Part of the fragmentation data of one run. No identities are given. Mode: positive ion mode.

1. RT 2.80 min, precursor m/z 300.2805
162.974 | 18
193.087 | 8
226.152 | 9
235.168 | 11
257.025 | 12
257.980 | 10
263.729 | 9
291.767 | 8
292.125 | 8
300.276 | 100

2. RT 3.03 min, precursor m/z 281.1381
126.031 | 9
165.086 | 12
219.137 | 10
241.201 | 9
251.096 | 9
265.137 | 11
279.119 | 9
279.149 | 11
279.188 | 33
281.134 | 100

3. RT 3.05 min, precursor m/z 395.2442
91.062 | 10
278.148 | 13
316.055 | 10
317.210 | 14
318.212 | 14
340.203 | 16
341.283 | 11
377.193 | 12
393.222 | 57
395.239 | 100

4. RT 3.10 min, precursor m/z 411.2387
181.079 | 14
203.107 | 13
235.131 | 14
250.157 | 16
322.259 | 16
331.178 | 12
365.192 | 20
391.204 | 16
409.221 | 84
411.235 | 100

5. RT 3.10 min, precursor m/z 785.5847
177.117 | 26
204.144 | 29
256.139 | 26
393.229 | 48
395.236 | 45
397.136 | 26
411.234 | 40
413.201 | 28
477.180 | 26
783.556 | 100

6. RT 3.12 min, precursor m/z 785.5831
305.156 | 8
351.206 | 10
395.238 | 9
403.168 | 12
409.220 | 8
411.180 | 8
413.188 | 8
418.216 | 8
783.552 | 29
785.573 | 100

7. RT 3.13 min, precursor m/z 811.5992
218.113 | 6
308.227 | 5
390.174 | 5
409.220 | 6
415.199 | 6
431.204 | 6
466.287 | 5
808.569 | 6
809.568 | 28
811.588 | 100

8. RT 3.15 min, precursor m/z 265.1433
101.060 | 13
105.065 | 15
121.028 | 14
125.015 | 16
149.096 | 13
190.090 | 15
219.099 | 13
247.127 | 14
263.122 | 100
263.195 | 13

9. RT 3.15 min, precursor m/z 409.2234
95.093 | 10
235.131 | 13
244.097 | 10
331.185 | 20
365.185 | 19
372.725 | 10
391.207 | 29
391.244 | 15
407.200 | 17
409.219 | 100

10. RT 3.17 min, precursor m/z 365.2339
137.092 | 2
205.081 | 5
207.103 | 2
208.102 | 2
289.178 | 2
309.131 | 2
319.148 | 4
363.091 | 2
363.175 | 10
365.229 | 100

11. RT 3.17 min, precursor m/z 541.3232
117.114 | 36
137.097 | 34
303.167 | 34
308.223 | 37
339.263 | 40
359.039 | 34
433.312 | 51
434.288 | 44
477.318 | 100
480.472 | 35

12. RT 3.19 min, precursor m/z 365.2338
215.105 | 6
232.111 | 4
237.117 | 6
301.147 | 5
319.152 | 7
319.191 | 4
333.215 | 6
363.177 | 8
363.206 | 6
365.229 | 100

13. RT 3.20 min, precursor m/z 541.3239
207.095 | 8
250.038 | 8
265.144 | 11
344.205 | 8
358.203 | 8
433.293 | 9
447.303 | 14
477.316 | 8
478.319 | 8
541.318 | 100

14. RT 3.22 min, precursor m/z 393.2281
119.087 | 10
165.130 | 10
221.119 | 13
239.128 | 12
279.140 | 11
347.180 | 10
350.785 | 10
391.210 | 59
391.272 | 12
393.223 | 100

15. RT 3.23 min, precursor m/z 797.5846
214.160 | 12
315.238 | 10
357.198 | 11
409.222 | 13
411.188 | 10
415.214 | 14
475.899 | 10
483.274 | 10
697.471 | 11
797.574 | 100

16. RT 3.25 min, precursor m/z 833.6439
121.146 | 64
230.165 | 64
345.246 | 100
407.200 | 97
418.802 | 65
426.248 | 75
460.229 | 73
465.189 | 74
812.578 | 66
814.548 | 83

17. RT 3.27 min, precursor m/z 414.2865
123.116 | 34
197.102 | 41
211.132 | 35
393.202 | 42
396.268 | 96
396.770 | 36
397.274 | 83
405.277 | 100
405.778 | 75
406.273 | 36

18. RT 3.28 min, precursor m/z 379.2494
121.872 | 18
131.091 | 17
135.077 | 19
185.153 | 16
254.178 | 16
320.130 | 18
332.267 | 17
361.235 | 24
377.190 | 44
377.226 | 100

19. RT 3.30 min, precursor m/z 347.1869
166.098 | 4
187.035 | 4
207.094 | 9
247.130 | 4
261.150 | 4
279.162 | 6
282.132 | 4
291.258 | 5
345.167 | 5
347.182 | 100

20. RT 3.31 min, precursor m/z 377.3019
128.107 | 53
177.089 | 47
217.103 | 44
303.289 | 50
314.256 | 47
323.769 | 44
332.271 | 70
335.196 | 45
358.169 | 49
375.182 | 100

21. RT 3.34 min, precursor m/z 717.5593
135.117 | 12
199.147 | 13
629.512 | 14
665.535 | 13
683.537 | 24
699.541 | 18
700.536 | 14
701.553 | 30
702.566 | 15
717.550 | 100

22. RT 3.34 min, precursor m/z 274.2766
91.051 | 9
135.084 | 6
145.102 | 9
183.067 | 8
188.043 | 7
195.134 | 6
227.126 | 15
245.133 | 7
259.148 | 6
274.273 | 100

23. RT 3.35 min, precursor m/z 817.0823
265.178 | 4
628.527 | 4
645.521 | 7
663.522 | 5
789.605 | 9
790.620 | 5
812.594 | 47
813.597 | 100
814.599 | 41
817.072 | 12

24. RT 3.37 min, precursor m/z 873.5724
193.129 | 9
316.196 | 8
413.216 | 9
505.196 | 9
811.586 | 23
827.555 | 100
828.559 | 21
829.560 | 23
842.517 | 10
869.590 | 13

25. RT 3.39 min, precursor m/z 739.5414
135.049 | 45
194.123 | 44
307.099 | 42
373.163 | 42
379.251 | 100
380.242 | 73
383.204 | 51
391.203 | 44
393.220 | 60
436.109 | 47

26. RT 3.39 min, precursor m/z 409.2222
109.099 | 12
148.118 | 14
322.280 | 11
347.171 | 11
361.269 | 15
363.330 | 10
377.215 | 11
379.279 | 15
389.275 | 15
407.203 | 100

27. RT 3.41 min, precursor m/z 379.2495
179.147 | 1
306.221 | 1
317.166 | 1
327.080 | 1
327.252 | 1
369.246 | 1
369.743 | 1
377.194 | 2
377.229 | 10
379.245 | 100

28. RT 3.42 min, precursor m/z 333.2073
95.052 | 24
161.128 | 24
193.124 | 33
221.116 | 26
237.106 | 31
265.090 | 25
289.181 | 26
293.102 | 30
313.170 | 32
331.184 | 100

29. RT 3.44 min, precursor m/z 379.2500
121.069 | 8
148.072 | 10
231.131 | 10
309.227 | 9
318.237 | 38
333.166 | 9
361.195 | 9
376.743 | 9
377.191 | 18
377.228 | 100

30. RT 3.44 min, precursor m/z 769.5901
133.102 | 15
147.111 | 15
391.205 | 13
413.197 | 13
715.555 | 27
733.549 | 20
751.569 | 18
752.579 | 26
767.562 | 100
769.584 | 28

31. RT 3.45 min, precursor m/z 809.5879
302.128 | 7
302.194 | 8
379.246 | 9
409.212 | 11
455.272 | 8
485.248 | 8
722.805 | 9
807.559 | 9
807.616 | 8
809.576 | 100

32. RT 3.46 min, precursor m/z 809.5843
159.111 | 8
357.189 | 9
383.195 | 9
384.235 | 8
391.716 | 9
401.654 | 9
437.252 | 8
480.141 | 10
807.553 | 12
809.573 | 100

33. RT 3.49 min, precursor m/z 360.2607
105.037 | 17
127.075 | 9
255.171 | 8
264.231 | 57
265.231 | 15
296.258 | 8
297.258 | 10
328.229 | 100
329.230 | 20
331.159 | 8

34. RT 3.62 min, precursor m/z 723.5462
210.087 | 10
223.999 | 9
242.101 | 10
330.261 | 10
345.158 | 10
418.175 | 10
545.754 | 9
556.777 | 11
625.513 | 10
723.537 | 100

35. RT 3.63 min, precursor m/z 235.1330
102.041 | 7
119.085 | 11
120.092 | 9
126.067 | 7
164.983 | 8
167.087 | 8
169.094 | 8
195.089 | 8
233.109 | 10
235.129 | 100

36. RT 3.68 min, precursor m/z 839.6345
262.101 | 61
371.143 | 56
393.226 | 100
408.247 | 60
459.141 | 72
463.218 | 59
472.221 | 61
474.245 | 64
490.202 | 78
607.157 | 62

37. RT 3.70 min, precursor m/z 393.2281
205.085 | 34
207.098 | 20
347.177 | 32
349.200 | 19
350.174 | 17
373.194 | 19
375.210 | 19
383.771 | 21
391.151 | 17
391.205 | 100

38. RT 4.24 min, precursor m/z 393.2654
205.080 | 4
219.178 | 2
291.154 | 2
311.134 | 2
317.175 | 2
327.158 | 2
347.181 | 5
348.179 | 2
391.207 | 12
393.261 | 100

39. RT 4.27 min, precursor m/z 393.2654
205.084 | 2
223.132 | 3
281.076 | 2
329.103 | 2
333.206 | 2
347.182 | 5
348.191 | 2
376.203 | 2
391.207 | 11
393.260 | 100

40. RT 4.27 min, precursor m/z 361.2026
125.097 | 51
150.824 | 56
180.955 | 50
191.109 | 66
235.165 | 52
249.188 | 50
277.143 | 53
315.202 | 56
359.176 | 81
359.206 | 100

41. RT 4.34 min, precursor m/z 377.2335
107.085 | 11
148.121 | 12
207.139 | 11
233.119 | 10
249.148 | 18
303.244 | 10
315.178 | 10
333.201 | 12
369.696 | 12
375.212 | 100

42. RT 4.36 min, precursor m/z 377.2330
99.046 | 4
117.076 | 4
157.099 | 6
286.178 | 5
293.170 | 5
299.192 | 4
345.199 | 5
359.217 | 4
375.213 | 41
377.229 | 100

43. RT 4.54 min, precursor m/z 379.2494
187.067 | 8
220.938 | 8
235.129 | 9
303.202 | 9
315.164 | 12
332.203 | 8
343.240 | 8
347.217 | 9
377.226 | 67
379.245 | 100

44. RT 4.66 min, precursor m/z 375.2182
223.130 | 7
258.108 | 7
273.092 | 7
286.182 | 7
295.224 | 9
299.205 | 7
316.968 | 6
355.191 | 7
373.198 | 25
375.213 | 100

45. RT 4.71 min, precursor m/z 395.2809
155.104 | 8
195.121 | 10
264.922 | 8
317.203 | 10
347.183 | 17
348.180 | 12
359.215 | 14
375.206 | 9
393.219 | 40
395.276 | 100

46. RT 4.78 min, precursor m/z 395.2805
119.087 | 7
129.057 | 6
225.171 | 6
276.084 | 6
333.198 | 8
359.221 | 21
360.240 | 7
379.151 | 9
393.217 | 24
395.276 | 100

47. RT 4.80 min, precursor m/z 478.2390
145.080 | 1
261.251 | 1
289.962 | 1
319.151 | 1
396.276 | 1
413.190 | 1
431.210 | 1
449.309 | 1
450.673 | 1
478.233 | 100

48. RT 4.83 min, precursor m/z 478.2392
433.064 | 1
476.328 | 1
478.233 | 100

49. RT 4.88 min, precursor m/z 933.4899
454.979 | 2
469.795 | 2
478.231 | 100
478.305 | 3
479.235 | 34
480.228 | 39
481.234 | 9
482.237 | 4
487.276 | 2
670.749 | 3

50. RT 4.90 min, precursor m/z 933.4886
478.231 | 100
479.234 | 31
480.229 | 37
481.232 | 13

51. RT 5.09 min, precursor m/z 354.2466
149.094 | 15
247.175 | 11
289.183 | 47
290.180 | 11
295.191 | 22
307.188 | 15
313.180 | 16
335.219 | 12
336.223 | 12
354.244 | 100

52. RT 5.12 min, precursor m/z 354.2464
149.096 | 19
265.111 | 15
270.160 | 15
271.169 | 18
289.182 | 20
295.190 | 33
324.248 | 49
335.223 | 19
352.213 | 16
354.244 | 100

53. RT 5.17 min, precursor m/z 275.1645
145.101 | 5
160.135 | 3
171.143 | 4
180.092 | 3
183.114 | 5
205.158 | 3
254.032 | 3
255.096 | 4
273.098 | 4
275.161 | 100

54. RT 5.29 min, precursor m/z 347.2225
125.066 | 5
185.056 | 6
249.141 | 6
282.166 | 5
326.173 | 5
331.259 | 6
337.177 | 6
344.194 | 5
345.199 | 11
347.220 | 100

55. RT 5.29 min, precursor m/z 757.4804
175.147 | 11
181.084 | 10
259.796 | 16
281.147 | 11
331.177 | 12
341.209 | 10
379.096 | 10
485.266 | 10
579.400 | 10
757.469 | 100

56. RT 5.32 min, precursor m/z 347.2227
99.042 | 54
200.109 | 55
230.894 | 55
259.142 | 48
282.935 | 50
327.198 | 50
345.084 | 88
345.147 | 80
345.207 | 50
345.241 | 100

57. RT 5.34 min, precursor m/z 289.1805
91.057 | 46
143.108 | 47
174.105 | 50
180.190 | 48
207.209 | 94
208.216 | 50
225.222 | 100
249.075 | 49
272.277 | 48
287.047 | 44

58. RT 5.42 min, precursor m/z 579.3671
279.205 | 20
301.176 | 88
307.184 | 17
309.182 | 100
310.186 | 28
311.135 | 19
321.129 | 22
323.214 | 34
562.319 | 32
579.361 | 57

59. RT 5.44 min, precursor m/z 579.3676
301.173 | 100
302.179 | 20
309.183 | 81
310.184 | 34
311.183 | 12
321.132 | 23
321.174 | 17
323.222 | 16
325.192 | 19
579.362 | 48

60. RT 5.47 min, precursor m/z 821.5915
295.157 | 100
296.160 | 15
301.174 | 16
313.167 | 38
314.170 | 7
549.371 | 10
551.360 | 90
552.362 | 31
553.366 | 6
565.374 | 29

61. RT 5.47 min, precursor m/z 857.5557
301.173 | 100
302.178 | 19
517.115 | 4
579.357 | 5
580.370 | 10
581.355 | 4
589.308 | 7
599.308 | 6
630.345 | 4
829.458 | 4

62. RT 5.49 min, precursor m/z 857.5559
117.071 | 6
295.160 | 6
301.173 | 100
302.178 | 16
303.180 | 16
343.190 | 9
578.338 | 7
579.362 | 9
580.358 | 12
605.370 | 6

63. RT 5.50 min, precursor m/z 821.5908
295.158 | 95
301.172 | 15
313.168 | 41
549.374 | 36
550.377 | 12
551.359 | 100
552.367 | 43
557.377 | 16
563.362 | 13
565.372 | 37

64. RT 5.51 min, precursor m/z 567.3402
278.100 | 13
279.105 | 22
293.207 | 22
294.212 | 18
301.173 | 19
311.130 | 23
329.140 | 26
535.310 | 47
536.305 | 21
567.334 | 100

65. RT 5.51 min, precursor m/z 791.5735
233.116 | 6
301.185 | 7
377.192 | 6
439.264 | 7
441.204 | 6
535.205 | 6
773.572 | 6
787.525 | 7
789.539 | 19
791.568 | 100

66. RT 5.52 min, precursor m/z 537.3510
253.100 | 2
278.936 | 2
279.192 | 100
280.195 | 16
281.197 | 6
295.155 | 3

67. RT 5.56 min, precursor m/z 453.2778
52.983 | 72
123.040 | 83
124.033 | 71
140.119 | 71
365.126 | 61
396.942 | 56
397.186 | 83
450.288 | 100
451.214 | 69
451.287 | 75

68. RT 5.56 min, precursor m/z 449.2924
98.984 | 54
228.047 | 42
237.172 | 48
279.155 | 49
337.160 | 58
373.202 | 63
377.169 | 44
425.784 | 57
446.380 | 100
447.291 | 49

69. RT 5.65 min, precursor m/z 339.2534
140.945 | 15
159.114 | 18
205.160 | 15
207.141 | 21
275.196 | 17
278.919 | 16
280.287 | 15
293.211 | 21
337.197 | 33
337.233 | 100

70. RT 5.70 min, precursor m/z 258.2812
111.118 | 8
119.083 | 8
123.118 | 8
137.096 | 8
189.162 | 21
207.173 | 7
240.266 | 7
256.260 | 10
256.300 | 19
258.279 | 100

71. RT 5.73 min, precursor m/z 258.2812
95.086 | 7
109.099 | 11
170.022 | 9
189.163 | 19
192.946 | 6
203.115 | 6
207.171 | 13
211.138 | 7
256.297 | 15
258.277 | 100

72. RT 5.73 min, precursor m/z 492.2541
163.108 | 57
196.094 | 70
217.138 | 69
265.123 | 52
311.991 | 58
375.161 | 53
415.392 | 56
424.901 | 100
429.393 | 56
489.374 | 60

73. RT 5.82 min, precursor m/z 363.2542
263.155 | 1
361.234 | 43
363.250 | 100

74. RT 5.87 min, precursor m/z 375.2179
173.140 | 15
187.077 | 22
209.119 | 19
281.133 | 15
317.209 | 16
329.173 | 22
331.186 | 30
342.253 | 16
373.180 | 30
375.213 | 100

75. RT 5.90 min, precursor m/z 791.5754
158.961 | 87
368.270 | 100
385.232 | 84
394.218 | 98
423.233 | 89
565.418 | 91
576.697 | 93
613.565 | 89
765.549 | 89
771.543 | 100

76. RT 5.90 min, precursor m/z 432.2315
171.106 | 8
216.110 | 7
226.948 | 7
237.080 | 7
270.140 | 9
352.339 | 8
361.224 | 7
369.153 | 7
429.319 | 11
432.226 | 100

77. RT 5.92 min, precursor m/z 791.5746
217.142 | 4
307.285 | 3
361.238 | 4
423.232 | 4
476.112 | 4
480.225 | 3
565.415 | 4
789.055 | 3
789.558 | 4
791.564 | 100

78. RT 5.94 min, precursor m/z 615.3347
171.057 | 13
313.174 | 14
317.207 | 12
319.230 | 11
321.201 | 37
333.201 | 12
361.237 | 22
578.156 | 10
613.397 | 14
615.326 | 100

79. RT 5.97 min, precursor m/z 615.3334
127.149 | 61
165.086 | 58
221.136 | 55
301.189 | 54
314.184 | 81
321.200 | 100
323.212 | 79
356.208 | 54
381.292 | 56
613.391 | 56

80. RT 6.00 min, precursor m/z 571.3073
82.055 | 7
126.027 | 6
127.169 | 6
199.093 | 6
215.023 | 6
299.116 | 7
533.980 | 9
566.285 | 7
569.314 | 11
571.299 | 100

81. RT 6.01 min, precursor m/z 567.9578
158.993 | 35
207.146 | 40
310.772 | 36
311.171 | 36
333.190 | 38
337.985 | 37
361.248 | 34
363.924 | 35
530.002 | 36
566.337 | 100

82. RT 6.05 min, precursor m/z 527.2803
146.095 | 8
171.062 | 9
226.949 | 9
355.736 | 8
372.752 | 8
373.194 | 10
457.208 | 10
520.253 | 9
525.285 | 11
527.273 | 100

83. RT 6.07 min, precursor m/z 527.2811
142.063 | 37
173.096 | 32
232.126 | 32
254.219 | 35
353.172 | 32
362.259 | 35
395.222 | 35
486.731 | 39
524.318 | 68
525.285 | 100

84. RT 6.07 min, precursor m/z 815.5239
299.154 | 97
311.155 | 81
393.278 | 88
401.232 | 90
515.167 | 81
515.909 | 100
600.042 | 80
609.253 | 85
613.520 | 83
729.768 | 85

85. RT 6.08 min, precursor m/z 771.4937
133.099 | 7
339.260 | 8
361.232 | 19
362.239 | 7
396.248 | 9
439.144 | 7
491.785 | 7
664.604 | 7
733.580 | 8
771.486 | 100

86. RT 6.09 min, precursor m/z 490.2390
137.064 | 1
246.141 | 1
319.144 | 2
380.135 | 1
381.234 | 1
383.156 | 2
401.177 | 2
487.316 | 2
488.264 | 1
490.232 | 100

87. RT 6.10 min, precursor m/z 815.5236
98.117 | 5
239.128 | 6
243.134 | 6
331.993 | 6
361.230 | 6
425.102 | 6
455.472 | 6
458.246 | 5
812.557 | 8
815.512 | 100

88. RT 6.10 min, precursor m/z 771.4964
211.141 | 45
226.939 | 46
229.124 | 46
292.223 | 46
323.163 | 45
361.235 | 100
390.150 | 45
543.093 | 47
562.791 | 61
767.533 | 57

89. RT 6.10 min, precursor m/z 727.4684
128.955 | 10
129.990 | 10
151.098 | 10
294.060 | 12
361.249 | 15
395.080 | 11
583.320 | 11
598.215 | 11
682.720 | 10
727.460 | 100

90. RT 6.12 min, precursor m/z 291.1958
142.130 | 82
144.101 | 67
150.028 | 81
160.131 | 100
163.024 | 60
163.115 | 73
175.144 | 62
179.038 | 67
289.130 | 64
289.177 | 90

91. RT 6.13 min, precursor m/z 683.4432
163.059 | 8
304.889 | 7
346.202 | 7
361.234 | 28
362.238 | 7
371.255 | 7
400.897 | 7
411.234 | 6
582.912 | 7
683.433 | 100

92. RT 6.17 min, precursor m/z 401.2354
105.030 | 79
173.083 | 71
181.054 | 82
299.240 | 65
301.137 | 64
313.135 | 64
339.216 | 73
382.327 | 65
399.217 | 71
399.274 | 100

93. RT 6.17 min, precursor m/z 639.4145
184.085 | 6
305.153 | 7
359.214 | 16
361.233 | 100
362.233 | 25
363.246 | 8
365.137 | 8
456.339 | 9
554.288 | 8
639.409 | 96

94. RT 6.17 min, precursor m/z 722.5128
121.105 | 61
149.096 | 100
193.129 | 56
247.206 | 93
302.181 | 59
361.230 | 85
385.237 | 86
390.262 | 79
415.092 | 59
577.156 | 52

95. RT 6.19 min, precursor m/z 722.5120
109.104 | 24
149.092 | 25
291.236 | 26
341.904 | 25
353.172 | 27
361.233 | 79
362.238 | 46
385.230 | 100
414.248 | 27
585.331 | 26

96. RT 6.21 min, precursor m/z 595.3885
140.084 | 5
226.946 | 8
271.146 | 6
298.920 | 5
303.160 | 5
316.191 | 5
331.166 | 8
469.244 | 6
591.865 | 6
595.380 | 100

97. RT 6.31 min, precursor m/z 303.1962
149.135 | 4
165.099 | 5
193.146 | 4
223.094 | 4
243.161 | 4
259.219 | 3
275.228 | 4
301.137 | 14
301.167 | 8
303.192 | 100

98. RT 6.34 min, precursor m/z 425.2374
123.081 | 64
140.001 | 57
265.106 | 53
323.196 | 55
324.325 | 76
345.239 | 100
359.217 | 67
396.243 | 62
423.229 | 63
423.275 | 64

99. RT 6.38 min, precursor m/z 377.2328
263.158 | 18
264.165 | 13
277.136 | 12
291.156 | 9
301.154 | 8
331.186 | 10
361.315 | 10
375.202 | 12
375.246 | 61
377.229 | 100

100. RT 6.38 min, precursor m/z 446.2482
173.130 | 79
194.800 | 74
313.047 | 79
339.168 | 83
354.213 | 90
367.243 | 100
395.001 | 76
403.195 | 83
405.096 | 81
426.270 | 90

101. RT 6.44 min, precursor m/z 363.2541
215.096 | 8
250.149 | 10
286.305 | 10
295.169 | 8
299.198 | 9
315.188 | 13
321.204 | 26
322.210 | 8
361.232 | 27
363.250 | 100

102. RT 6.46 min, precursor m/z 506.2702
175.062 | 1
279.191 | 1
408.069 | 1
411.724 | 1
467.322 | 1
470.274 | 1
489.259 | 1
498.152 | 1
504.324 | 1
506.264 | 100

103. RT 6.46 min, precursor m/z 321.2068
107.084 | 14
133.101 | 17
141.089 | 10
217.158 | 10
277.211 | 28
278.205 | 9
278.307 | 12
319.054 | 17
319.160 | 12
319.222 | 100

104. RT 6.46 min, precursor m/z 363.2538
97.096 | 3
145.019 | 3
181.121 | 4
226.947 | 3
245.866 | 4
249.139 | 5
321.202 | 13
322.206 | 7
361.230 | 7
363.250 | 100

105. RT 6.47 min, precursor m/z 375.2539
133.828 | 11
143.111 | 8
173.056 | 9
232.144 | 8
261.138 | 11
315.195 | 9
357.204 | 8
372.279 | 9
373.285 | 9
375.248 | 100

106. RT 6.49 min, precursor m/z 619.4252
225.105 | 5
291.805 | 5
319.222 | 21
320.224 | 10
321.202 | 100
322.206 | 32
323.216 | 18
324.219 | 8
325.235 | 5
617.434 | 5

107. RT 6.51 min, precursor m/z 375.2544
172.047 | 10
191.145 | 12
225.022 | 10
279.155 | 15
295.157 | 10
305.149 | 10
345.162 | 9
373.231 | 25
373.286 | 11
375.250 | 100

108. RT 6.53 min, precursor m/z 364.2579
91.053 | 53
109.108 | 63
237.144 | 52
288.148 | 53
314.969 | 69
317.209 | 48
321.202 | 74
321.748 | 49
359.330 | 51
362.241 | 100

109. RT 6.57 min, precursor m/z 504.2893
279.198 | 18
288.246 | 9
291.245 | 8
345.251 | 11
379.155 | 12
444.224 | 9
457.651 | 8
481.276 | 8
502.372 | 8
504.283 | 100

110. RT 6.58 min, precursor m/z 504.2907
112.052 | 8
177.106 | 8
365.102 | 7
381.193 | 8
416.190 | 8
419.934 | 10
441.260 | 7
468.301 | 7
486.318 | 8
504.283 | 100

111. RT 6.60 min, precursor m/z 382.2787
145.046 | 83
203.941 | 69
210.110 | 71
231.053 | 74
251.203 | 76
323.242 | 90
343.237 | 69
347.257 | 72
365.203 | 68
380.246 | 100

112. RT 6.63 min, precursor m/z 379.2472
143.156 | 43
163.075 | 46
165.052 | 57
249.176 | 48
255.172 | 43
272.846 | 42
311.099 | 50
318.273 | 56
376.292 | 48
379.243 | 100

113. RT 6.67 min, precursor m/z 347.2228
143.881 | 7
179.097 | 8
261.111 | 9
270.314 | 34
271.320 | 14
286.310 | 10
288.927 | 8
303.227 | 9
315.879 | 10
347.219 | 100

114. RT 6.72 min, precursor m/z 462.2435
150.099 | 30
166.041 | 31
175.102 | 30
207.060 | 32
263.094 | 31
291.193 | 31
298.985 | 33
422.140 | 32
459.294 | 34
460.254 | 100

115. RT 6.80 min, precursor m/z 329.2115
117.071 | 63
155.035 | 75
159.109 | 60
165.127 | 59
211.063 | 58
222.043 | 64
275.162 | 59
286.303 | 100
293.245 | 56
327.000 | 60

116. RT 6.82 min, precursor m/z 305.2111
119.083 | 80
133.103 | 48
140.117 | 47
149.093 | 47
173.131 | 57
175.108 | 53
259.198 | 58
275.197 | 100
303.191 | 48
303.226 | 81

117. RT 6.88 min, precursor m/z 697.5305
135.116 | 18
159.118 | 16
185.129 | 9
341.258 | 9
382.270 | 100
383.278 | 26
643.490 | 18
644.493 | 9
661.515 | 19
697.521 | 12

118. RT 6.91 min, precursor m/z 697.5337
272.922 | 8
328.263 | 10
382.270 | 100
383.275 | 30
384.279 | 9
424.888 | 8
484.350 | 8
661.510 | 11
678.759 | 8
695.403 | 8

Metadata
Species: Cyanobacteria
Acquired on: maXis
Preparation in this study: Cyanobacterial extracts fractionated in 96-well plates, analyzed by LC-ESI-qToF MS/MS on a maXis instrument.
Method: LC-ESI-qToF MS/MS, maXis
Dataset: Cyanobacteria
